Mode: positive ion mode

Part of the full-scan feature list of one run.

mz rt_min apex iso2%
546.494 16.27 2.5e1 -
406.330 16.27 2.0e1 -
684.658 16.27 1.4e1 -
568.579 16.28 5.4e1 -
609.612 16.28 3.5e1 -
273.176 16.28 2.6e1 -
583.607 16.28 2.4e1 -
537.524 16.28 2.0e1 -
700.652 16.28 1.7e1 -
550.533 16.29 5.1e1 -
643.599 16.29 1.7e1 -
570.591 16.29 1.7e1 -
594.597 16.30 5.5e1 -
319.310 16.30 3.0e1 -
698.674 16.30 2.5e1 -
513.524 16.30 1.5e1 -
313.277 16.30 1.3e1 -
632.610 16.30 4.2e1 -
616.580 16.30 3.7e1 -
611.648 16.30 1.4e1 -
102.098 16.30 1.1e1 -
540.551 16.31 3.8e1 -
624.632 16.31 3.1e1 -
676.666 16.31 2.9e1 -
606.291 16.31 2.4e1 -
604.585 16.32 4.7e1 -
562.531 16.32 4.1e1 -
554.562 16.32 3.7e1 -
715.206 16.32 1.5e1 -
659.666 16.32 1.2e1 -
630.589 16.33 3.6e1 -
546.501 16.33 2.0e1 -
141.963 16.33 1.9e1 -
171.151 16.33 1.4e1 -
580.589 16.34 5.8e1 -
588.556 16.34 4.7e1 -
140.996 16.34 2.5e1 -
639.661 16.34 2.3e1 -
523.500 16.34 2.1e1 -
672.639 16.34 2.1e1 -
651.642 16.34 2.1e1 -
927.277 16.34 1.1e1 -
565.553 16.35 3.0e1 -
661.642 16.35 2.4e1 -
591.563 16.35 2.0e1 -
170.098 16.35 1.8e1 -
539.555 16.35 1.7e1 -
532.500 16.35 1.5e1 -
245.886 16.35 1.4e1 -
186.982 16.35 1.4e1 -
141.990 16.35 2.1e1 -
703.685 16.35 1.2e1 -
228.200 16.35 1.1e1 -
602.564 16.36 3.3e1 -
103.958 16.36 2.9e1 -
453.794 16.36 1.6e1 -
654.592 16.36 1.1e1 -
634.633 16.37 4.4e1 -
584.613 16.37 2.1e1 -
112.090 16.37 2.0e1 -
542.566 16.37 1.3e1 -
149.937 16.37 1.2e1 -
139.989 16.38 3.2e1 -
600.560 16.38 2.3e1 -
718.722 16.38 2.0e1 -
105.959 16.38 1.2e1 -
564.553 16.39 4.6e1 -
536.527 16.39 3.6e1 -
510.509 16.39 3.5e1 -
581.589 16.39 2.8e1 -
217.111 16.39 2.4e1 -
541.565 16.39 1.5e1 -
566.571 16.40 5.7e1 -
608.616 16.40 5.6e1 -
622.625 16.40 5.4e1 -
560.520 16.40 3.6e1 -
520.483 16.40 2.4e1 -
613.543 16.40 1.7e1 -
632.622 16.41 4.8e1 -
579.570 16.41 2.8e1 -
664.689 16.41 2.7e1 -
603.571 16.41 2.4e1 -
659.280 16.41 1.3e1 -
622.312 16.41 1.3e1 -
136.024 16.41 3.8e1 -
670.623 16.41 1.7e1 -
666.359 16.42 4.1e1 -
721.373 16.42 3.8e1 -
607.600 16.42 3.0e1 -
647.639 16.42 2.3e1 -
617.578 16.42 2.2e1 -
574.548 16.43 3.4e1 -
628.585 16.43 2.5e1 -
539.543 16.43 1.9e1 -
712.666 16.43 1.7e1 -
572.518 16.44 2.8e1 -
600.550 16.44 2.7e1 -
625.208 16.44 2.3e1 -
657.624 16.44 1.8e1 -
611.549 16.44 1.6e1 -
587.523 16.44 1.6e1 -
640.226 16.44 1.6e1 -
511.506 16.44 1.3e1 -
592.578 16.45 5.0e1 -
102.129 16.45 3.9e1 -
184.991 16.45 3.3e1 -
136.027 16.45 3.3e1 -
143.966 16.45 3.0e1 -
567.569 16.45 2.3e1 -
651.666 16.45 1.9e1 -
660.645 16.46 3.9e1 -
103.959 16.46 3.0e1 -
676.669 16.46 2.8e1 -
508.489 16.46 2.3e1 -
534.497 16.46 2.1e1 -
339.350 16.46 1.5e1 -
568.587 16.46 4.1e1 -
510.501 16.46 3.1e1 -
577.546 16.46 2.4e1 -
413.269 16.46 2.3e1 -
642.601 16.46 2.2e1 -
615.175 16.46 1.4e1 -
732.743 16.46 1.2e1 -
641.198 16.46 1.1e1 -
594.601 16.47 6.3e1 -
538.532 16.47 3.7e1 -
526.518 16.47 2.9e1 -
720.719 16.47 1.5e1 -
141.991 16.47 1.4e1 -
544.502 16.47 1.1e1 -
562.529 16.48 4.2e1 -
638.654 16.48 4.1e1 -
650.658 16.48 3.7e1 -
614.556 16.48 3.7e1 -
644.610 16.48 3.1e1 -
613.192 16.48 2.8e1 -
680.698 16.48 1.8e1 -
697.658 16.48 1.1e1 -
593.585 16.49 2.9e1 -
624.214 16.50 4.3e1 -
664.685 16.50 3.0e1 -
702.685 16.50 1.9e1 -
653.675 16.50 1.5e1 -
528.542 16.50 1.4e1 -
102.096 16.50 1.2e1 -
146.985 16.51 4.8e1 -
568.581 16.51 4.5e1 -
551.537 16.51 2.4e1 -
521.493 16.51 1.9e1 -
587.524 16.51 1.7e1 -
591.575 16.52 2.3e1 -
649.657 16.52 2.0e1 -
505.447 16.52 1.5e1 -
325.333 16.52 5.0e1 -
563.542 16.52 3.0e1 -
645.599 16.52 1.9e1 -
556.573 16.52 1.6e1 -
636.649 16.53 4.2e1 -
538.541 16.53 3.8e1 -
588.551 16.53 3.3e1 -
536.520 16.53 3.0e1 -
139.992 16.53 2.7e1 -
586.542 16.53 2.0e1 -
569.599 16.53 1.9e1 -
525.518 16.53 1.5e1 -
616.583 16.55 2.4e1 -
250.183 16.55 2.3e1 -
609.618 16.55 2.3e1 -
625.656 16.55 1.5e1 -
521.479 16.55 1.5e1 -
662.658 16.56 3.9e1 -
136.025 16.56 3.6e1 -
610.638 16.56 3.1e1 -
574.533 16.57 3.2e1 -
533.483 16.57 2.2e1 -
546.489 16.57 2.1e1 -
184.994 16.57 2.1e1 -
229.146 16.57 1.5e1 -
532.496 16.57 1.7e1 -
627.580 16.57 1.4e1 -
157.089 16.57 1.2e1 -
618.606 16.58 3.9e1 -
648.642 16.58 3.8e1 -
582.606 16.58 3.7e1 -
603.582 16.58 2.4e1 -
541.560 16.58 1.2e1 -
552.554 16.59 5.6e1 -
550.540 16.59 3.6e1 -
602.553 16.59 3.0e1 -
546.503 16.59 2.0e1 -
547.500 16.59 1.8e1 -
597.496 16.59 1.1e1 -
606.605 16.60 5.3e1 -
632.624 16.60 3.7e1 -
610.194 16.60 3.1e1 -
406.330 16.60 2.8e1 -
215.132 16.60 1.6e1 -
506.481 16.60 1.6e1 -
560.514 16.61 2.3e1 -
535.498 16.61 2.1e1 -
670.622 16.61 1.8e1 -
494.476 16.61 1.6e1 -
604.586 16.62 3.8e1 -
590.564 16.62 3.5e1 -
538.530 16.62 3.3e1 -
524.511 16.62 3.1e1 -
558.496 16.62 1.3e1 -
654.606 16.62 1.1e1 -
217.110 16.63 2.3e1 -
105.956 16.63 1.5e1 -
592.585 16.63 4.9e1 -
630.590 16.63 2.1e1 -
142.101 16.63 1.2e1 -
647.616 16.64 1.9e1 -
608.609 16.65 4.8e1 -
564.546 16.65 3.5e1 -
583.598 16.65 1.9e1 -
150.025 16.65 1.9e1 -
557.480 16.65 1.3e1 -
659.646 16.65 1.2e1 -
279.167 16.66 6.2e1 -
436.353 16.66 5.3e1 -
167.037 16.66 4.3e1 -
648.641 16.66 3.6e1 -
182.194 16.66 3.6e1 -
554.576 16.66 3.2e1 -
678.699 16.66 2.5e1 -
561.509 16.66 2.2e1 -
261.155 16.66 2.1e1 -
102.093 16.66 1.6e1 -
170.099 16.66 1.4e1 -
545.488 16.66 1.2e1 -
552.559 16.67 3.7e1 -
534.507 16.67 2.4e1 -
686.652 16.67 2.0e1 -
171.158 16.67 1.7e1 -
517.445 16.67 1.5e1 -
613.556 16.67 1.4e1 -
226.951 16.67 1.4e1 -
548.516 16.68 3.2e1 -
112.019 16.68 2.2e1 -
692.700 16.68 1.9e1 -
521.492 16.68 1.9e1 -
331.220 16.68 1.2e1 -
634.624 16.68 4.8e1 -
783.578 16.68 2.8e1 -
510.521 16.68 2.0e1 -
651.661 16.68 1.8e1 -
532.496 16.68 1.6e1 -
555.572 16.68 1.5e1 -
665.680 16.69 1.5e1 -
146.983 16.70 3.4e1 -
652.671 16.70 2.9e1 -
524.524 16.70 2.8e1 -
609.613 16.70 2.8e1 -
670.643 16.70 1.7e1 -
112.089 16.70 1.6e1 -
505.449 16.70 1.5e1 -
656.605 16.70 1.3e1 -
480.455 16.70 1.2e1 -
536.524 16.71 3.1e1 -
554.568 16.71 3.0e1 -
526.534 16.71 2.7e1 -
217.105 16.71 1.7e1 -
149.937 16.71 1.1e1 -
579.570 16.72 2.7e1 -
250.177 16.72 1.6e1 -
498.497 16.72 1.5e1 -
523.514 16.72 1.3e1 -
226.961 16.72 1.2e1 -
620.608 16.73 4.2e1 -
112.087 16.73 1.9e1 -
481.452 16.73 1.4e1 -
650.653 16.74 3.3e1 -
496.481 16.74 1.9e1 -
553.567 16.74 1.3e1 -
550.536 16.74 3.5e1 -
534.496 16.74 2.5e1 -
537.517 16.74 2.0e1 -
229.147 16.74 1.4e1 -
604.576 16.75 4.9e1 -
568.579 16.75 4.3e1 -
548.528 16.75 2.3e1 -
647.625 16.75 1.9e1 -
587.549 16.75 1.5e1 -
559.486 16.75 1.4e1 -
489.424 16.75 1.1e1 -
622.623 16.76 4.2e1 -
610.635 16.76 3.9e1 -
690.688 16.76 2.8e1 -
508.487 16.76 2.2e1 -
498.504 16.76 1.8e1 -
706.716 16.76 1.6e1 -
273.175 16.77 4.4e1 -
589.550 16.77 2.3e1 -
521.484 16.77 1.9e1 -
634.635 16.78 4.1e1 -
658.638 16.78 3.7e1 -
602.570 16.78 3.4e1 -
522.489 16.78 2.2e1 -
129.993 16.78 1.7e1 -
509.488 16.78 1.4e1 -
339.346 16.78 1.0e1 -
590.573 16.79 4.4e1 -
582.596 16.79 4.1e1 -
537.509 16.79 2.3e1 -
541.555 16.79 1.9e1 -
704.723 16.79 1.6e1 -
496.498 16.79 1.6e1 -
695.744 16.79 1.1e1 -
144.987 16.79 6.0e1 -
576.545 16.79 3.9e1 -
570.604 16.79 2.4e1 -
582.604 16.80 4.3e1 -
540.558 16.80 2.7e1 -
609.624 16.80 1.9e1 -
170.101 16.80 1.7e1 -
539.177 16.80 1.5e1 -
414.278 16.81 4.9e1 -
620.614 16.81 4.6e1 -
596.616 16.81 4.1e1 -
406.332 16.81 3.2e1 -
538.163 16.81 3.1e1 -
526.531 16.81 2.9e1 -
593.473 16.81 2.1e1 -
665.690 16.81 1.7e1 -
692.708 16.82 2.2e1 -
625.652 16.82 2.0e1 -
569.599 16.82 1.8e1 -
537.177 16.83 4.4e1 -
646.630 16.83 4.1e1 -
567.580 16.83 2.3e1 -
690.678 16.83 2.2e1 -
555.568 16.83 2.1e1 -
670.636 16.83 1.9e1 -
542.575 16.83 1.7e1 -
627.569 16.83 1.3e1 -
279.161 16.83 1.2e1 -
580.585 16.84 5.2e1 -
606.595 16.84 5.0e1 -
672.647 16.84 2.9e1 -
551.522 16.84 2.2e1 -
533.480 16.84 1.7e1 -
700.680 16.84 1.6e1 -
550.186 16.84 1.6e1 -
524.515 16.84 2.7e1 -
617.571 16.84 2.4e1 -
112.090 16.84 1.8e1 -
661.650 16.84 1.5e1 -
689.676 16.84 1.2e1 -
463.397 16.84 1.1e1 -
585.495 16.85 1.7e1 -
636.643 16.86 4.4e1 -
564.555 16.86 4.3e1 -
662.654 16.86 3.5e1 -
650.665 16.86 3.1e1 -
616.591 16.86 2.3e1 -
569.591 16.86 2.2e1 -
634.633 16.87 4.5e1 -
562.537 16.87 3.6e1 -
652.676 16.87 3.5e1 -
607.594 16.87 3.3e1 -
676.677 16.87 3.0e1 -
526.539 16.87 2.5e1 -
581.589 16.87 2.5e1 -
546.498 16.87 2.1e1 -
670.619 16.87 1.9e1 -
644.608 16.88 3.2e1 -
605.593 16.88 2.3e1 -
702.706 16.88 1.4e1 -
557.471 16.88 1.3e1 -
621.611 16.89 2.6e1 -
663.654 16.89 2.5e1 -
680.679 16.89 2.1e1 -
598.521 16.89 1.2e1 -
618.606 16.90 4.6e1 -
525.531 16.90 2.4e1 -
111.020 16.90 1.6e1 -
518.484 16.90 1.4e1 -
590.558 16.90 4.0e1 -
587.526 16.90 2.0e1 -
593.449 16.90 1.6e1 -
660.659 16.91 3.4e1 -
535.506 16.91 2.5e1 -
547.495 16.91 2.4e1 -
610.627 16.92 4.3e1 -
662.665 16.92 4.1e1 -
580.577 16.93 4.8e1 -
526.530 16.93 3.2e1 -
690.676 16.93 2.7e1 -
615.562 16.93 2.5e1 -
522.514 16.93 2.4e1 -
520.476 16.93 2.2e1 -
692.730 16.93 1.6e1 -
730.729 16.93 1.5e1 -
507.461 16.93 1.4e1 -
355.296 16.93 1.1e1 -
607.600 16.94 3.0e1 -
524.517 16.94 2.6e1 -
614.562 16.94 2.5e1 -
